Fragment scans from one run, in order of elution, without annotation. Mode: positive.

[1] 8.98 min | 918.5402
'146.933' '4'
'146.986' '65'
'165.001' '3'
'184.082' '6'
'305.981' '3'
'439.125' '2'
'577.523' '15'
'578.513' '5'
'599.431' '6'
'599.505' '33'
'600.502' '20'
'601.525' '4'
'723.345' '3'
'723.494' '50'
'724.375' '5'
'724.500' '18'
'725.506' '9'
'780.563' '3'
'782.289' '4'
'782.414' '10'
'782.567' '100'
'783.455' '4'
'783.574' '42'
'784.575' '11'
'808.586' '2'
'832.532' '2'
'850.563' '2'
'859.616' '2'

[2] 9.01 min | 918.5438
'101.074' '3'
'146.985' '76'
'147.983' '3'
'165.003' '3'
'172.171' '4'
'184.071' '4'
'216.913' '3'
'239.240' '3'
'478.334' '4'
'577.456' '6'
'577.518' '24'
'578.514' '6'
'599.382' '6'
'599.500' '40'
'600.496' '19'
'601.517' '6'
'676.546' '3'
'723.370' '3'
'723.497' '36'
'724.498' '16'
'725.497' '6'
'782.387' '5'
'782.427' '6'
'782.561' '100'
'783.570' '43'
'784.432' '3'
'784.562' '15'
'785.580' '5'

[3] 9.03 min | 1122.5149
'146.987' '24'
'184.076' '9'
'560.641' '5'
'599.489' '6'
'625.534' '5'
'723.399' '6'
'723.488' '21'
'724.506' '8'
'725.477' '5'
'749.468' '5'
'750.505' '5'
'782.461' '20'
'782.562' '100'
'783.574' '76'
'784.539' '8'
'784.588' '11'
'785.568' '5'
'808.576' '10'
'809.551' '6'
'809.595' '11'
'832.574' '9'
'850.486' '4'
'850.530' '8'
'850.565' '10'
'851.556' '6'
'852.539' '7'
'858.599' '6'

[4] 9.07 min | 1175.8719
'146.986' '7'
'184.074' '20'
'723.465' '9'
'723.502' '11'
'749.487' '6'
'760.596' '8'
'761.572' '4'
'768.559' '5'
'781.563' '5'
'782.439' '7'
'782.565' '100'
'783.474' '10'
'783.576' '41'
'784.420' '4'
'784.570' '13'
'786.612' '4'
'807.485' '3'
'808.464' '6'
'808.572' '55'
'809.580' '26'
'810.589' '7'
'832.582' '6'
'850.549' '6'
'851.509' '4'
'876.514' '3'
'901.012' '3'
'918.578' '5'
'919.561' '4'

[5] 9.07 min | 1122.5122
'146.983' '10'
'226.956' '12'
'578.521' '12'
'604.512' '6'
'625.522' '8'
'723.418' '7'
'723.469' '15'
'723.498' '19'
'724.486' '7'
'782.565' '100'
'783.462' '8'
'783.507' '15'
'783.569' '71'
'784.496' '12'
'784.574' '17'
'785.519' '5'
'799.516' '7'
'808.540' '9'
'809.585' '8'
'816.587' '6'
'832.520' '7'
'832.591' '6'
'850.472' '5'
'850.558' '16'
'851.429' '6'
'851.565' '8'
'918.505' '6'
'919.556' '5'

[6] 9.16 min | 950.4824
'136.023' '5'
'146.985' '46'
'184.085' '7'
'200.933' '6'
'216.930' '6'
'226.960' '6'
'301.230' '6'
'305.980' '6'
'387.130' '5'
'467.287' '7'
'483.192' '6'
'577.491' '15'
'577.530' '10'
'599.501' '34'
'600.499' '14'
'627.513' '6'
'723.499' '38'
'724.499' '18'
'781.556' '6'
'782.415' '7'
'782.565' '100'
'783.570' '32'
'784.577' '8'
'808.598' '10'
'809.597' '8'
'810.570' '7'
'947.614' '6'
'950.475' '5'

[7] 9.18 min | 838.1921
'125.004' '2'
'146.987' '12'
'184.076' '100'
'185.075' '5'
'226.044' '2'
'239.100' '2'
'301.057' '3'
'355.065' '2'
'357.071' '3'
'599.506' '3'
'652.544' '3'
'723.489' '3'
'782.565' '5'
'783.583' '2'
'834.600' '2'
'836.611' '3'
'838.198' '17'

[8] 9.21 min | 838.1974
'125.005' '4'
'146.984' '13'
'184.076' '100'
'185.078' '8'
'225.048' '2'
'226.954' '4'
'239.099' '2'
'355.068' '3'
'356.074' '2'
'357.071' '5'
'361.017' '2'
'599.497' '8'
'651.533' '3'
'652.538' '2'
'723.507' '4'
'724.490' '3'
'776.576' '2'
'782.558' '8'
'783.564' '3'
'834.593' '5'
'836.572' '2'

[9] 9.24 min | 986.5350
'146.987' '42'
'147.991' '6'
'200.968' '5'
'321.124' '4'
'380.228' '4'
'577.519' '15'
'578.531' '4'
'599.492' '23'
'600.503' '5'
'601.504' '6'
'649.457' '4'
'723.395' '8'
'723.505' '25'
'724.504' '19'
'782.282' '4'
'782.332' '5'
'782.566' '100'
'783.411' '5'
'783.571' '57'
'784.442' '4'
'784.530' '10'
'784.577' '11'
'785.578' '6'
'799.537' '4'
'808.582' '12'
'850.481' '4'
'850.547' '11'
'851.513' '4'

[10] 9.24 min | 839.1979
'125.004' '2'
'146.986' '18'
'164.997' '3'
'184.076' '100'
'185.079' '5'
'186.086' '3'
'226.958' '5'
'239.083' '2'
'241.101' '3'
'357.081' '2'
'362.925' '2'
'467.233' '2'
'577.519' '2'
'599.506' '4'
'600.500' '4'
'652.522' '3'
'723.463' '6'
'723.507' '5'
'724.496' '3'
'776.510' '4'
'777.514' '2'
'781.523' '3'
'782.404' '2'
'782.568' '14'
'783.554' '4'
'837.205' '29'
'837.589' '2'
'839.196' '26'

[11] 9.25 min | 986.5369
'146.987' '35'
'164.993' '6'
'200.955' '6'
'342.864' '4'
'447.891' '4'
'577.468' '3'
'577.511' '8'
'589.516' '4'
'599.498' '26'
'600.508' '7'
'601.496' '5'
'723.485' '32'
'724.497' '15'
'725.481' '4'
'726.492' '3'
'780.557' '3'
'782.561' '100'
'783.411' '5'
'783.573' '43'
'784.571' '16'
'784.851' '3'
'809.593' '3'
'816.541' '3'
'832.576' '5'
'850.468' '4'
'850.551' '6'
'851.532' '3'
'858.586' '4'

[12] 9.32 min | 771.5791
'146.949' '4'
'146.986' '25'
'158.967' '4'
'184.075' '100'
'185.085' '12'
'206.892' '3'
'216.903' '3'
'226.885' '3'
'226.952' '20'
'235.095' '2'
'362.875' '4'
'489.310' '3'
'563.529' '4'
'565.501' '3'
'565.541' '3'
'585.480' '7'
'586.497' '8'
'587.470' '5'
'589.523' '3'
'600.394' '3'
'637.220' '2'
'710.439' '3'
'710.495' '3'
'711.483' '3'
'724.500' '2'
'768.556' '6'
'769.572' '5'
'769.646' '3'

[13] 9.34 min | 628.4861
'158.962' '9'
'200.955' '11'
'218.000' '4'
'218.927' '8'
'317.172' '6'
'341.356' '4'
'560.496' '100'
'561.297' '7'
'561.432' '6'
'561.500' '44'
'562.453' '5'
'562.509' '4'

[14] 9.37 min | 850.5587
'111.122' '3'
'146.986' '84'
'147.991' '4'
'164.999' '9'
'184.078' '19'
'187.968' '3'
'265.255' '4'
'467.263' '7'
'560.509' '5'
'577.311' '3'
'577.437' '4'
'577.524' '20'
'578.519' '14'
'599.501' '49'
'600.507' '20'
'601.493' '3'
'723.500' '66'
'724.415' '5'
'724.498' '26'
'725.507' '5'
'780.564' '3'
'782.343' '5'
'782.422' '4'
'782.569' '100'
'783.580' '45'
'784.468' '3'
'784.574' '14'
'785.567' '3'

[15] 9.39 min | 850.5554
'146.985' '93'
'164.996' '4'
'184.072' '21'
'187.998' '3'
'216.921' '3'
'226.956' '4'
'239.243' '4'
'243.941' '3'
'577.525' '24'
'578.525' '11'
'599.505' '57'
'600.359' '4'
'600.501' '24'
'601.462' '4'
'601.519' '7'
'665.547' '4'
'723.352' '7'
'723.498' '54'
'724.401' '6'
'724.501' '20'
'725.461' '5'
'725.493' '5'
'782.567' '100'
'783.382' '3'
'783.563' '38'
'784.570' '15'
'848.652' '3'
'850.563' '3'

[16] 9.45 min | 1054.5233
'146.984' '36'
'200.943' '5'
'226.956' '8'
'336.925' '5'
'514.807' '6'
'578.529' '5'
'599.476' '15'
'600.478' '6'
'723.496' '35'
'724.359' '4'
'724.463' '7'
'780.552' '5'
'782.387' '5'
'782.570' '100'
'783.434' '8'
'783.570' '52'
'784.546' '15'
'786.592' '5'
'808.477' '5'
'808.589' '10'
'850.555' '14'
'851.513' '4'

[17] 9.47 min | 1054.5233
'146.959' '8'
'146.984' '19'
'158.964' '4'
'165.163' '4'
'216.921' '3'
'226.954' '10'
'577.467' '4'
'577.527' '8'
'578.520' '4'
'579.535' '5'
'599.440' '5'
'599.491' '16'
'723.496' '29'
'724.448' '5'
'724.513' '10'
'749.483' '4'
'782.404' '4'
'782.564' '100'
'783.373' '4'
'783.424' '4'
'783.566' '44'
'784.505' '6'
'784.572' '15'
'785.562' '4'
'810.586' '3'
'847.619' '4'
'850.507' '4'
'858.566' '4'

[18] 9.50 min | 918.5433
'137.139' '4'
'146.959' '3'
'146.987' '60'
'165.000' '3'
'188.008' '5'
'420.850' '3'
'430.924' '3'
'468.264' '5'
'577.388' '4'
'577.429' '4'
'577.512' '14'
'578.495' '3'
'578.531' '10'
'599.508' '30'
'600.498' '13'
'601.516' '4'
'723.425' '8'
'723.492' '25'
'724.505' '20'
'725.498' '5'
'782.342' '6'
'782.425' '5'
'782.565' '100'
'783.348' '4'
'783.437' '4'
'783.578' '43'
'784.571' '13'
'916.190' '4'

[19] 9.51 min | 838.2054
'146.986' '16'
'167.063' '2'
'184.075' '100'
'185.082' '3'
'216.930' '3'
'225.051' '3'
'226.955' '12'
'301.039' '2'
'301.068' '3'
'355.068' '4'
'356.062' '3'
'357.076' '2'
'362.926' '6'
'430.911' '5'
'577.488' '4'
'599.490' '7'
'600.474' '3'
'652.603' '3'
'709.496' '3'
'723.450' '3'
'723.502' '6'
'770.532' '3'
'782.477' '3'
'782.526' '4'
'782.579' '9'
'783.581' '3'
'834.580' '2'
'838.193' '35'

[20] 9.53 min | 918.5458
'146.985' '79'
'147.992' '6'
'158.969' '5'
'164.999' '7'
'188.003' '4'
'226.955' '17'
'467.248' '5'
'523.326' '4'
'575.521' '8'
'577.518' '11'
'578.446' '5'
'578.495' '8'
'599.400' '6'
'599.500' '38'
'600.505' '19'
'601.498' '7'
'723.357' '4'
'723.401' '4'
'723.492' '40'
'724.500' '20'
'782.433' '7'
'782.572' '100'
'783.448' '5'
'783.568' '41'
'784.446' '4'
'784.575' '24'
'852.604' '4'
'916.204' '4'

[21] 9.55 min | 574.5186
'133.997' '34'
'135.000' '72'
'200.937' '41'
'200.956' '100'
'235.877' '55'
'247.919' '37'
'437.200' '45'

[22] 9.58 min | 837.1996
'146.986' '22'
'164.994' '3'
'167.060' '3'
'184.077' '100'
'185.076' '5'
'226.954' '30'
'239.091' '8'
'240.109' '5'
'279.248' '4'
'294.938' '5'
'299.067' '7'
'300.058' '3'
'301.057' '5'
'356.069' '5'
'362.928' '5'
'599.509' '6'
'649.529' '3'
'650.507' '6'
'651.495' '3'
'651.542' '5'
'723.510' '4'
'776.538' '3'
'782.576' '7'
'783.585' '8'
'833.594' '3'
'834.590' '4'
'835.595' '3'
'837.202' '29'

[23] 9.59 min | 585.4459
'132.994' '3'
'175.038' '4'
'184.894' '3'
'529.288' '4'
'529.385' '16'
'582.395' '3'
'585.446' '100'

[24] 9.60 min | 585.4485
'216.913' '5'
'226.956' '11'
'245.113' '5'
'294.911' '5'
'511.360' '6'
'529.298' '6'
'529.337' '8'
'529.383' '12'
'585.449' '100'

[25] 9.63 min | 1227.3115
'146.975' '7'
'223.070' '5'
'300.057' '6'
'354.878' '6'
'372.108' '6'
'373.070' '7'
'446.125' '5'
'631.344' '5'
'634.870' '7'
'723.498' '6'
'724.497' '8'
'782.464' '10'
'782.563' '35'
'783.528' '14'
'783.560' '13'
'784.594' '10'
'808.522' '5'
'808.592' '14'
'809.590' '11'
'832.576' '6'
'833.570' '7'
'850.542' '8'
'851.567' '5'
'859.585' '8'
'1225.040' '7'
'1225.145' '11'
'1225.294' '83'
'1227.310' '100'

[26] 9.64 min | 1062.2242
'146.983' '54'
'223.063' '39'
'226.919' '37'
'226.956' '95'
'231.055' '37'
'300.059' '49'
'357.038' '41'
'359.035' '88'
'361.017' '39'
'371.106' '94'
'373.084' '51'
'374.084' '37'
'375.064' '37'
'420.875' '47'
'430.086' '57'
'430.913' '51'
'445.111' '47'
'723.488' '46'
'782.568' '81'
'783.575' '55'
'799.520' '42'
'808.416' '48'
'808.544' '63'
'808.581' '60'
'809.597' '82'
'858.557' '60'
'858.603' '100'
'859.583' '42'

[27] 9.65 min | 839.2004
'104.106' '5'
'146.987' '15'
'147.987' '4'
'158.968' '6'
'184.074' '100'
'185.079' '8'
'216.924' '7'
'226.955' '49'
'239.100' '5'
'294.924' '9'
'358.074' '4'
'362.913' '5'
'430.909' '8'
'577.520' '4'
'578.533' '6'
'599.486' '8'
'652.530' '4'
'723.424' '6'
'723.488' '10'
'724.502' '4'
'768.558' '5'
'782.553' '15'
'783.570' '12'
'837.107' '6'
'837.197' '25'
'837.592' '4'
'837.642' '6'
'839.195' '31'

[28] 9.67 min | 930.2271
'146.987' '14'
'158.975' '4'
'184.072' '5'
'200.953' '8'
'216.927' '5'
'226.951' '15'
'305.975' '6'
'356.068' '5'
'357.069' '7'
'362.928' '7'
'369.076' '5'
'429.093' '4'
'625.481' '6'
'675.527' '5'
'676.526' '9'
'782.558' '8'
'783.504' '4'
'783.564' '4'
'794.545' '6'
'800.549' '8'
'808.581' '5'
'858.589' '7'
'859.534' '4'
'859.591' '8'
'866.560' '4'
'926.678' '5'
'927.786' '5'
'930.229' '100'

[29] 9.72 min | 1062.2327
'216.922' '8'
'223.064' '5'
'225.039' '4'
'226.949' '7'
'300.070' '5'
'301.060' '9'
'355.068' '12'
'356.066' '10'
'357.077' '7'
'359.022' '7'
'360.020' '6'
'361.026' '4'
'362.925' '4'
'371.103' '8'
'372.061' '3'
'372.096' '6'
'429.087' '5'
'430.911' '4'
'431.063' '6'
'431.091' '6'
'447.103' '4'
'566.841' '4'
'723.490' '5'
'782.549' '6'
'782.599' '6'
'808.548' '5'
'858.588' '5'
'1062.237' '100'

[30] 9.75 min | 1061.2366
'146.986' '3'
'158.973' '4'
'223.055' '4'
'224.056' '4'
'226.952' '15'
'227.025' '3'
'285.014' '6'
'298.089' '4'
'299.064' '10'
'300.060' '4'
'355.070' '24'
'356.068' '13'
'357.056' '9'
'358.071' '3'
'359.033' '8'
'361.019' '3'
'371.091' '6'
'372.096' '5'
'373.095' '7'
'429.084' '6'
'445.115' '3'
'782.548' '7'
'783.556' '4'
'784.554' '3'
'808.578' '4'
'809.615' '3'
'858.589' '3'
'1061.242' '100'

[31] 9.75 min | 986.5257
'146.984' '36'
'158.975' '5'
'164.994' '4'
'223.063' '6'
'226.958' '16'
'343.236' '5'
'379.922' '5'
'404.920' '4'
'430.921' '5'
'445.264' '5'
'446.901' '5'
'577.520' '13'
'578.540' '4'
'599.491' '26'
'601.487' '4'
'723.490' '37'
'724.498' '12'
'725.501' '5'
'780.561' '5'
'781.535' '5'
'782.342' '5'
'782.395' '6'
'782.565' '100'
'783.481' '19'
'783.558' '42'
'784.495' '5'
'784.575' '12'
'850.542' '8'

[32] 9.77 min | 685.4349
'685.434' '100'

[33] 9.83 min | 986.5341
'146.989' '29'
'149.131' '4'
'226.954' '4'
'327.200' '4'
'336.948' '4'
'352.895' '4'
'577.512' '8'
'578.524' '4'
'599.501' '23'
'600.477' '9'
'685.391' '4'
'685.440' '7'
'723.497' '24'
'724.493' '16'
'782.285' '4'
'782.432' '10'
'782.562' '100'
'783.388' '6'
'783.572' '35'
'784.577' '13'
'785.584' '4'
'808.582' '4'
'846.593' '5'
'847.593' '5'
'850.561' '4'
'851.545' '7'
'853.734' '6'
'858.568' '6'

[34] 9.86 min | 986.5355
'146.988' '34'
'200.960' '5'
'216.927' '5'
'226.951' '10'
'227.954' '5'
'325.132' '5'
'336.934' '6'
'577.523' '9'
'599.456' '11'
'599.501' '15'
'600.343' '6'
'600.505' '12'
'723.406' '9'
'723.491' '27'
'724.486' '16'
'782.310' '5'
'782.417' '13'
'782.558' '100'
'783.464' '7'
'783.567' '74'
'784.566' '11'
'785.479' '10'
'785.576' '7'
'850.547' '12'
'850.672' '7'
'853.719' '9'
'858.614' '6'
'885.593' '6'

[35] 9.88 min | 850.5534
'95.094' '5'
'146.986' '81'
'164.999' '5'
'184.072' '21'
'216.923' '7'
'226.957' '8'
'239.242' '5'
'265.249' '7'
'446.909' '6'
'467.256' '6'
'478.320' '5'
'577.516' '40'
'578.526' '9'
'599.394' '8'
'599.499' '61'
'600.501' '27'
'601.503' '6'
'722.454' '6'
'723.331' '6'
'723.493' '89'
'724.422' '13'
'724.488' '36'
'725.495' '9'
'782.564' '100'
'783.578' '59'
'784.587' '11'
'848.584' '5'
'848.672' '9'

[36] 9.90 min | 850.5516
'146.985' '76'
'158.967' '5'
'164.990' '6'
'184.076' '11'
'226.952' '11'
'239.238' '4'
'442.219' '5'
'467.251' '10'
'575.487' '5'
'577.426' '6'
'577.524' '16'
'578.516' '15'
'599.427' '18'
'599.503' '48'
'600.338' '5'
'600.502' '28'
'601.505' '7'
'723.291' '5'
'723.388' '6'
'723.490' '67'
'724.383' '4'
'724.438' '9'
'724.489' '20'
'725.506' '8'
'782.567' '100'
'783.566' '33'
'784.587' '10'
'848.660' '14'

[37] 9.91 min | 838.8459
'125.004' '4'
'146.979' '8'
'158.972' '9'
'178.148' '5'
'179.086' '5'
'184.076' '100'
'185.079' '10'
'216.934' '5'
'226.952' '45'
'227.953' '6'
'294.941' '21'
'362.917' '18'
'430.909' '23'
'498.905' '11'
'566.885' '8'
'634.884' '7'
'723.505' '11'
'768.529' '7'
'770.462' '5'
'770.577' '6'
'782.571' '28'
'783.561' '13'
'785.567' '5'
'835.592' '8'
'836.532' '7'
'836.597' '12'
'837.211' '25'

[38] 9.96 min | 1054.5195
'146.984' '11'
'158.968' '14'
'216.930' '8'
'218.918' '7'
'225.034' '9'
'226.952' '39'
'243.949' '6'
'315.194' '6'
'355.047' '5'
'359.037' '7'
'362.921' '13'
'404.919' '5'
'599.499' '22'
'649.511' '6'
'723.483' '11'
'724.490' '10'
'780.547' '5'
'782.289' '6'
'782.446' '10'
'782.571' '100'
'783.571' '45'
'784.521' '7'
'784.572' '15'
'809.552' '7'
'848.667' '16'
'849.527' '6'
'850.591' '10'
'870.648' '7'

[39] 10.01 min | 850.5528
'146.984' '83'
'164.997' '10'
'577.515' '40'
'578.511' '12'
'599.368' '6'
'599.434' '9'
'599.497' '62'
'600.438' '7'
'600.502' '28'
'601.513' '12'
'723.364' '4'
'723.411' '14'
'723.497' '44'
'724.403' '7'
'724.442' '8'
'724.492' '20'
'725.516' '5'
'780.529' '5'
'782.340' '5'
'782.563' '100'
'783.470' '6'
'783.570' '40'
'784.533' '8'
'784.588' '14'
'848.475' '6'
'848.549' '8'
'848.663' '53'
'850.560' '5'

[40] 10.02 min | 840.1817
'146.985' '24'
'158.966' '7'
'179.171' '6'
'184.076' '100'
'185.080' '5'
'216.922' '7'
'226.890' '8'
'226.951' '68'
'228.965' '6'
'282.271' '7'
'294.935' '10'
'326.111' '6'
'362.930' '31'
'430.883' '6'
'430.918' '23'
'531.881' '6'
'599.517' '9'
'723.451' '8'
'723.489' '16'
'782.476' '5'
'782.540' '11'
'783.504' '6'
'783.590' '8'
'837.200' '14'
'838.142' '6'
'838.191' '14'
'838.647' '7'
'840.183' '72'

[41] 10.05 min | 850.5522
'125.005' '4'
'146.951' '6'
'146.985' '77'
'164.988' '5'
'184.078' '15'
'226.956' '5'
'577.459' '7'
'577.523' '31'
'578.521' '7'
'599.496' '43'
'600.484' '22'
'601.444' '5'
'723.349' '6'
'723.488' '37'
'724.414' '4'
'724.478' '12'
'724.496' '14'
'725.489' '9'
'726.500' '6'
'782.250' '5'
'782.568' '100'
'783.469' '5'
'783.562' '53'
'784.480' '5'
'784.537' '7'
'784.587' '13'
'848.658' '34'
'850.548' '6'

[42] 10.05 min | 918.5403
'146.949' '8'
'146.985' '48'
'164.988' '10'
'174.961' '7'
'226.954' '18'
'478.899' '5'
'577.467' '19'
'577.519' '14'
'578.500' '10'
'599.412' '7'
'599.498' '41'
'600.492' '16'
'723.367' '11'
'723.484' '50'
'724.500' '30'
'782.438' '7'
'782.564' '100'
'783.442' '8'
'783.551' '38'
'784.566' '17'
'848.600' '12'
'848.650' '30'
'849.664' '15'
'853.683' '13'
'853.726' '18'
'854.674' '11'
'854.733' '6'
'858.608' '6'

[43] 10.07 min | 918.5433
'146.984' '77'
'164.995' '7'
'226.940' '8'
'362.913' '8'
'577.512' '16'
'578.509' '13'
'599.499' '29'
'600.509' '20'
'601.495' '7'
'723.491' '46'
'724.443' '11'
'724.488' '29'
'725.485' '14'
'782.559' '100'
'783.463' '6'
'783.551' '42'
'784.570' '26'
'785.568' '6'
'848.607' '15'
'848.664' '20'
'849.667' '22'
'850.661' '8'
'851.683' '6'
'853.647' '10'
'853.739' '10'
'854.690' '7'
'854.739' '10'
'859.623' '9'

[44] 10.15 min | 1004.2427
'146.987' '12'
'158.967' '16'
'223.062' '4'
'226.952' '21'
'228.175' '4'
'239.092' '4'
'253.074' '4'
'256.919' '4'
'261.259' '4'
'298.975' '4'
'299.064' '6'
'336.923' '4'
'355.071' '8'
'357.065' '5'
'360.031' '5'
'362.897' '4'
'373.102' '5'
'460.846' '4'
'724.527' '4'
'782.571' '5'
'783.551' '4'
'797.574' '4'
'808.585' '4'
'832.585' '5'
'854.599' '4'
'866.708' '5'
'1002.706' '6'
'1004.246' '100'

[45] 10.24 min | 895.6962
'146.986' '8'
'226.953' '5'
'420.862' '5'
'430.870' '5'
'518.422' '5'
'523.459' '6'
'546.461' '5'
'549.489' '5'
'550.494' '6'
'571.463' '10'
'573.410' '5'
'647.500' '5'
'649.514' '5'
'698.501' '6'
'827.704' '100'
'828.642' '13'
'828.716' '43'
'829.620' '5'
'829.720' '10'
'830.719' '13'
'832.588' '5'
'892.613' '6'

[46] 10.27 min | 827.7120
'95.090' '6'
'158.969' '6'
'177.060' '5'
'184.075' '8'
'249.125' '5'
'285.007' '5'
'309.211' '5'
'461.321' '7'
'523.468' '6'
'526.334' '5'
'545.450' '5'
'549.485' '14'
'551.484' '6'
'571.467' '16'
'573.441' '5'
'600.504' '6'
'649.508' '8'
'827.706' '100'

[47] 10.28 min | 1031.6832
'158.929' '12'
'158.969' '53'
'226.953' '100'
'227.912' '5'
'827.704' '12'
'828.719' '6'
'1028.263' '6'
'1029.273' '10'

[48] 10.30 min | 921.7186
'146.983' '28'
'211.210' '4'
'549.495' '7'
'571.452' '10'
'575.493' '7'
'577.509' '8'
'578.505' '5'
'597.485' '6'
'599.496' '17'
'600.498' '8'
'601.505' '4'
'723.490' '9'
'724.497' '5'
'782.487' '6'
'782.562' '17'
'783.514' '10'
'783.576' '29'
'784.523' '4'
'784.569' '8'
'851.705' '7'
'853.545' '5'
'853.629' '16'
'853.730' '100'
'854.581' '5'
'854.667' '21'
'854.740' '44'
'855.700' '12'
'858.603' '4'

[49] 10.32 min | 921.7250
'146.983' '43'
'239.241' '4'
'549.487' '5'
'571.470' '8'
'572.482' '4'
'577.524' '12'
'578.522' '9'
'597.486' '7'
'599.420' '4'
'599.486' '14'
'600.509' '13'
'601.508' '5'
'625.471' '4'
'723.481' '12'
'724.505' '21'
'725.517' '5'
'782.475' '6'
'782.579' '27'
'783.566' '14'
'784.554' '5'
'853.446' '6'
'853.514' '4'
'853.557' '6'
'853.727' '100'
'854.740' '65'
'855.637' '4'
'855.723' '13'
'856.717' '5'

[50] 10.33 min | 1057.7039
'158.924' '5'
'158.966' '64'
'199.143' '4'
'226.953' '100'
'227.955' '7'
'243.946' '4'
'300.062' '5'
'355.065' '6'
'447.851' '4'
'600.483' '5'
'723.470' '9'
'782.565' '18'
'783.493' '7'
'783.535' '7'
'783.581' '13'
'784.554' '5'
'853.720' '12'
'856.755' '5'

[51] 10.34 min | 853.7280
'97.096' '4'
'135.122' '4'
'146.988' '39'
'164.998' '7'
'239.230' '4'
'527.320' '4'
'549.483' '13'
'550.489' '7'
'571.411' '4'
'571.482' '19'
'572.474' '4'
'573.486' '5'
'575.495' '13'
'577.512' '12'
'578.495' '4'
'597.477' '6'
'599.494' '25'
'600.499' '16'
'601.511' '5'
'603.555' '6'
'723.493' '26'
'724.493' '15'
'782.427' '5'
'782.558' '34'
'783.449' '4'
'783.550' '15'
'784.562' '5'
'853.726' '100'

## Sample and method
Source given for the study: animalia
MS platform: maXis
Preparation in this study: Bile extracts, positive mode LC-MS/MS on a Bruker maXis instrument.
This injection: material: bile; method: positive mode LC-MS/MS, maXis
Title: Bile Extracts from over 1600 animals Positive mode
